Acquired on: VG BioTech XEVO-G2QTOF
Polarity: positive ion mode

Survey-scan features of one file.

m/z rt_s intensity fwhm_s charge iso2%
735.655 160 7.2e2 2 - -
518.127 160 4.9e2 1 - -
167.068 160 4.6e2 1 - -
205.123 160 8.6e2 3 - -
711.218 160 7.9e2 2 - -
691.190 160 7.8e2 4 - -
735.153 160 4.6e2 1 - -
356.106 160 1.2e3 4 1 -
1419.407 160 4.1e2 1 - -
167.071 160 4.3e2 2 - -
178.058 161 6.5e2 3 - -
165.090 161 4.1e2 1 - -
1415.373 161 8.3e2 2 1 83
763.121 161 4.4e2 1 - -
762.115 161 5.4e2 3 - -
659.162 161 4.9e2 2 - -
323.052 161 4.6e2 2 - -
708.208 161 4.2e2 2 - -
726.225 161 4.3e2 2 - -
205.119 161 4.2e2 1 - -
110.020 161 7.1e2 3 - -
804.131 162 6.0e2 1 - -
691.181 162 1.1e3 1 - -
183.066 162 8.6e2 3 - -
178.056 162 6.1e2 1 - -
217.071 162 4.5e2 2 - -
328.123 162 5.7e2 4 - -
804.140 162 5.7e2 1 - -
227.092 162 5.2e2 1 - -
449.202 162 4.3e2 1 - -
499.120 162 7.6e2 1 - -
182.985 163 6.0e2 3 - -
706.169 163 5.3e2 2 - -
165.054 163 4.6e2 1 - -
804.130 163 5.9e2 0 - -
449.196 163 7.6e2 2 - -
321.147 163 4.3e2 1 - -
693.188 164 4.4e2 1 - -
141.958 164 5.3e2 2 - -
447.116 164 5.1e2 0 - -
167.071 164 5.3e2 1 - -
339.154 164 6.6e2 1 - -
130.967 164 4.6e2 1 - -
487.129 164 4.4e2 1 - -
132.044 164 8.2e2 3 - -
708.199 164 5.9e2 1 - -
716.103 164 4.0e2 2 - -
1090.764 164 4.1e2 1 - -
711.190 164 1.0e3 1 - -
718.122 164 7.4e2 3 - -
762.614 164 5.4e2 2 - -
726.225 165 1.1e3 1 - -
356.109 165 6.5e2 1 - -
661.166 165 5.9e2 1 - -
242.133 165 4.5e2 1 - -
499.128 165 7.5e2 2 - -
735.654 165 1.1e3 3 - -
1117.199 165 8.1e2 1 - -
804.123 165 5.6e2 1 - -
320.172 165 4.2e2 1 - -
727.207 165 7.4e2 3 - -
287.116 165 7.3e2 4 1 -
735.143 165 4.4e2 2 - -
747.158 165 1.1e3 3 1 -
809.108 165 7.8e2 2 - -
328.120 165 5.4e2 1 - -
519.146 165 4.2e2 2 - -
1471.318 165 6.7e2 1 1 -
1089.253 165 5.6e2 2 - -
347.134 165 5.1e2 0 - -
1419.372 165 5.1e2 1 - -
1090.244 165 9.4e2 3 1 -
403.077 165 7.2e2 3 - -
716.111 165 6.3e2 1 - -
1116.710 165 5.6e2 2 1 -
182.985 165 5.1e2 1 - -
157.049 165 4.4e2 3 - -
251.139 166 1.2e3 5 1 -
1415.370 166 7.0e2 3 1 -
734.647 166 4.4e2 2 - -
809.118 166 9.9e2 4 1 -
1418.358 166 7.0e2 1 - -
1090.765 166 6.8e2 1 - -
516.115 166 5.4e2 1 - -
298.201 166 5.4e2 3 - -
801.124 166 4.9e2 2 1 -
1470.277 166 7.5e2 1 1 -
716.104 166 6.5e2 1 - -
1443.847 166 4.9e2 1 - -
403.070 166 4.7e2 1 - -
1088.734 166 4.5e2 1 - -
718.105 166 4.4e2 1 - -
139.038 166 4.2e2 3 - -
351.146 166 1.0e3 1 - -
1089.742 166 9.4e2 1 1 -
693.190 166 8.8e2 3 - -
166.086 166 8.7e2 2 - -
737.160 166 6.4e2 3 - -
913.198 166 6.1e2 1 2 -
499.139 166 5.8e2 1 - -
726.221 166 1.3e3 3 1 -
1418.392 166 1.2e3 2 1 -
1470.296 166 1.1e3 2 1 -
1116.203 166 1.1e3 2 - -
1090.259 166 7.7e2 1 2 -
735.151 166 6.3e2 2 - -
175.060 166 6.1e2 2 - -
403.574 166 4.6e2 4 - -
157.051 166 4.6e2 2 - -
804.137 167 6.8e2 0 - -
747.138 167 4.5e2 1 - -
447.118 167 6.7e2 1 - -
356.107 167 6.9e2 3 1 -
763.120 167 6.3e2 1 - -
499.139 167 7.1e2 1 - -
1089.244 167 5.7e2 1 - -
1470.320 167 5.0e2 2 - -
382.062 167 4.4e2 2 - -
762.103 167 1.0e3 1 - -
1418.371 167 4.7e2 1 - -
213.075 167 8.5e2 3 - -
804.129 167 4.1e2 1 - -
315.129 167 4.3e2 1 - -
403.152 168 8.3e2 3 - -
763.108 168 4.1e2 1 - -
705.168 168 1.0e3 3 - -
674.151 168 4.1e2 2 - -
914.294 168 1.1e3 2 - -
352.144 168 5.6e2 2 - -
662.164 168 4.7e2 1 - -
345.131 168 9.7e2 3 - -
213.077 168 6.9e2 1 - -
1415.383 168 4.3e2 1 - -
518.148 168 8.3e2 1 - -
803.127 168 7.0e2 2 - -
718.124 168 4.3e2 1 - -
196.061 168 8.0e2 3 - -
327.120 168 7.2e2 1 - -
721.248 168 6.8e2 2 1 -
315.124 168 4.8e2 1 - -
1418.411 168 4.5e2 2 - -
726.227 168 5.8e2 1 - -
662.175 168 4.5e2 3 - -
763.115 168 4.4e2 1 - -
182.985 168 4.3e2 3 - -
251.138 168 8.9e2 2 - -
181.049 168 4.5e2 2 - -
721.238 168 6.7e2 2 - -
519.146 168 5.0e2 4 - -
346.140 168 4.1e2 1 - -
146.061 169 5.1e2 2 - -
281.099 169 7.7e2 2 - -
759.298 169 4.2e2 1 - -
726.210 169 5.7e2 1 - -
413.142 169 1.1e3 2 - -
708.201 170 9.5e2 1 - -
251.139 170 8.2e2 2 - -
499.135 170 6.6e2 1 - -
406.208 170 5.3e2 1 - -
249.123 170 4.4e2 2 - -
706.182 170 4.2e2 1 - -
661.162 170 6.9e2 1 - -
516.124 170 7.3e2 1 - -
207.102 170 7.2e2 4 - -
158.003 170 4.5e2 3 - -
518.138 170 9.0e2 3 - -
337.092 170 5.5e2 2 - -
705.161 170 1.2e3 1 - -
281.102 170 6.2e2 1 - -
661.170 171 7.5e2 1 - -
356.105 171 5.0e2 1 - -
499.131 171 1.1e3 1 - -
137.060 171 1.0e3 3 - -
454.169 171 9.6e2 2 1 -
1090.254 171 5.6e2 1 - -
327.118 171 4.7e2 2 - -
803.137 171 4.4e2 4 - -
405.167 171 4.2e2 1 - -
693.189 171 1.1e3 3 1 -
689.175 171 6.0e2 3 - -
1415.365 171 1.2e3 2 - -
706.169 171 6.6e2 5 - -
448.119 171 4.4e2 2 - -
661.189 171 4.0e2 1 - -
736.652 171 7.0e2 1 - -
518.145 171 5.5e2 2 - -
337.088 171 5.0e2 1 - -
499.121 171 7.9e2 1 1 -
469.111 172 5.7e2 1 - -
659.159 172 5.7e2 2 - -
382.060 172 4.2e2 2 - -
763.121 172 4.2e2 1 - -
693.205 172 9.1e2 2 - -
736.160 172 1.1e3 3 - -
661.177 172 7.7e2 1 - -
1419.391 172 1.0e3 4 1 -
736.155 172 9.2e2 3 - -
735.148 172 7.2e2 1 - -
341.084 172 4.7e2 1 - -
712.210 172 5.1e2 4 - -
1089.246 172 4.4e2 3 2 -
1416.378 172 1.0e3 3 - -
499.124 172 8.8e2 2 - -
1090.752 172 5.2e2 3 - -
531.113 172 4.1e2 1 - -
747.152 172 7.8e2 2 1 -
735.660 172 5.4e2 1 - -
706.160 172 4.7e2 1 - -
516.120 172 1.3e3 6 - -
693.197 173 1.2e3 1 - -
1090.266 173 5.2e2 1 - -
249.128 173 4.4e2 1 - -
974.342 173 4.1e2 1 - -
737.161 173 5.0e2 2 - -
341.134 173 4.3e2 1 - -
726.223 173 7.2e2 3 - -
402.575 173 5.7e2 3 - -
163.075 173 5.5e2 2 - -
1090.240 173 5.2e2 3 - -
205.120 173 4.8e2 3 - -
124.075 173 8.8e2 3 - -
950.326 173 1.2e3 2 - -
131.049 173 1.2e3 2 - -
973.337 173 1.0e3 3 1 -
974.329 173 6.1e2 1 - -
499.131 173 5.7e2 1 - -
723.174 173 4.5e2 3 - -
178.058 173 5.8e2 4 - -
689.174 173 5.7e2 1 1 -
973.362 174 6.6e2 2 - -
1416.364 174 8.4e2 1 - -
735.159 174 4.6e2 1 - -
951.336 174 5.8e2 1 - -
658.162 174 5.6e2 1 - -
1089.743 174 5.1e2 2 - -
737.172 174 4.4e2 0 - -
1418.432 174 7.2e2 1 - -
1416.381 175 6.0e2 1 - -
735.661 175 4.4e2 2 - -
694.207 175 4.3e2 2 - -
736.660 175 4.8e2 1 - -
726.235 175 4.4e2 2 - -
595.260 175 1.3e3 4 - -
158.959 175 6.6e2 1 - -
281.119 175 4.2e2 1 - -
1418.418 175 8.7e2 1 - -
706.173 175 6.5e2 3 - -
723.183 175 4.6e2 1 - -
726.222 176 4.3e2 1 - -
466.109 176 8.1e2 2 - -
774.219 176 5.4e2 2 - -
413.176 176 4.2e2 1 - -
660.170 176 1.1e3 6 - -
193.071 176 6.5e2 5 - -
355.100 176 8.5e2 1 - -
658.168 176 4.7e2 1 - -
773.211 176 1.2e3 2 - -
711.194 176 6.8e2 1 - -
516.124 176 6.0e2 2 - -
223.131 176 4.8e2 0 - -
413.169 176 4.7e2 1 - -
355.105 177 9.1e2 1 - -
147.079 177 6.1e2 3 - -
189.091 177 6.0e2 2 - -
248.128 177 4.0e2 1 - -
147.082 177 5.7e2 1 - -
705.154 177 4.1e2 1 - -
487.125 177 6.9e2 3 1 -
205.122 177 9.0e2 3 - -
165.090 177 6.9e2 2 - -
413.173 177 4.7e2 2 - -
658.159 178 4.1e2 3 - -
181.053 178 4.6e2 1 - -
353.088 178 8.0e2 4 - -
355.102 178 1.2e3 3 - -
660.188 178 5.4e2 1 - -
223.133 178 5.1e2 4 - -
388.154 178 5.3e2 1 - -
658.149 178 4.9e2 1 - -
693.187 179 5.6e2 1 - -
182.985 179 4.7e2 5 - -
181.048 179 4.5e2 1 - -
711.202 179 4.4e2 2 - -
295.058 179 7.3e2 1 - -
660.163 179 5.7e2 1 - -
251.138 179 5.8e2 3 - -
273.062 179 5.2e2 1 - -
341.136 180 6.2e2 1 - -
147.044 180 5.6e2 3 - -
341.142 180 4.3e2 2 - -
158.961 180 1.1e3 8 - -
515.109 180 6.7e2 1 - -
613.178 180 4.5e2 1 - -
323.125 180 4.4e2 1 - -
710.190 180 8.9e2 1 - -
708.186 180 5.8e2 1 - -
193.074 180 5.0e2 1 - -
595.168 180 5.4e2 2 - -
518.134 180 4.6e2 1 - -
447.111 180 5.4e2 1 - -
158.002 180 4.8e2 4 - -
627.177 181 6.5e2 1 - -
535.152 181 5.7e2 1 - -
387.197 181 4.5e2 1 - -
517.148 181 9.5e2 1 - -
266.157 181 4.9e2 1 - -
273.057 181 4.7e2 1 - -
251.139 181 4.5e2 4 - -
660.162 181 1.1e3 1 - -
535.143 181 1.1e3 1 - -
649.214 181 6.1e2 2 1 -
225.148 181 6.3e2 2 - -
531.115 181 4.5e2 1 - -
347.126 182 6.6e2 1 - -
493.220 182 6.6e2 2 - -
692.205 182 5.5e2 1 - -
181.048 182 6.0e2 1 - -
295.066 182 4.6e2 1 - -
417.157 182 4.3e2 3 - -
447.107 182 4.2e2 1 - -
661.177 182 4.1e2 2 - -
209.153 182 9.1e2 3 1 -
693.202 182 7.4e2 3 - -
273.062 182 6.7e2 2 - -
648.218 182 6.8e2 1 - -
318.154 182 6.6e2 3 1 -
499.118 182 4.8e2 2 - -
711.188 182 4.7e2 1 - -
662.173 182 4.2e2 1 - -
153.126 182 5.9e2 3 - -
295.061 182 5.7e2 1 - -
693.214 182 5.4e2 3 - -
579.209 182 1.1e3 3 1 -
447.116 182 8.3e2 2 - -
347.130 182 6.8e2 1 - -
444.235 182 4.1e2 1 1 -
197.081 183 1.2e3 3 - -
692.197 183 6.8e2 1 - -
648.207 183 6.3e2 0 - -
130.159 183 6.0e2 2 - -
409.161 183 5.1e2 2 - -
658.152 183 5.8e2 3 1 -
318.158 183 6.5e2 1 - -
153.128 183 6.5e2 2 - -
347.124 183 6.4e2 1 - -
337.094 183 4.8e2 0 - -
365.135 183 4.8e2 1 - -
403.191 183 6.6e2 1 - -
1116.192 183 4.5e2 1 - -
443.229 183 1.1e3 3 - -
301.037 183 8.9e2 3 - -
403.186 183 8.5e2 1 1 -
728.173 183 6.9e2 1 2 -
1117.191 183 5.9e2 1 - -
1117.232 183 4.7e2 1 - -
395.054 183 4.3e2 1 - -
394.063 184 9.2e2 1 - -
543.633 184 5.7e2 1 - -
401.159 184 4.7e2 1 - -
179.033 184 4.4e2 2 - -
517.129 184 4.0e2 1 - -
543.135 184 8.5e2 1 1 -
913.713 184 7.1e2 1 - -
395.062 184 4.4e2 1 - -
358.104 184 4.1e2 1 - -
708.191 184 7.0e2 2 - -
338.096 184 5.3e2 2 - -
710.206 184 4.3e2 0 - -
728.163 184 4.3e2 1 - -
270.005 184 4.8e2 2 - -
265.152 184 4.4e2 1 - -
558.615 185 6.6e2 2 - -
1116.206 185 1.1e3 6 - -
601.076 185 5.2e2 2 - -
135.044 185 6.7e2 4 - -
499.123 185 8.3e2 3 1 -
914.207 185 4.4e2 1 - -
175.148 185 7.1e2 2 1 -
499.117 185 6.1e2 1 - -
731.179 185 4.2e2 1 - -
270.005 185 5.0e2 1 - -
764.115 185 4.4e2 2 - -
558.611 185 8.3e2 3 - -
403.186 185 6.1e2 2 - -
1116.238 185 4.8e2 1 - -
913.209 185 8.9e2 3 2 -
558.111 186 1.3e3 3 - -
517.132 186 6.2e2 1 - -
1117.204 186 1.1e3 4 1 -
914.214 186 4.3e2 1 - -
763.117 186 1.2e3 3 - -
401.165 186 5.7e2 4 1 -
912.702 186 4.5e2 1 - -
735.163 186 4.5e2 1 2 -
1063.294 186 4.4e2 2 - -
728.170 186 5.2e2 2 - -
444.166 186 1.2e3 3 - -
523.728 186 4.1e2 1 - -
737.152 187 4.7e2 3 2 -
764.112 187 4.3e2 2 - -
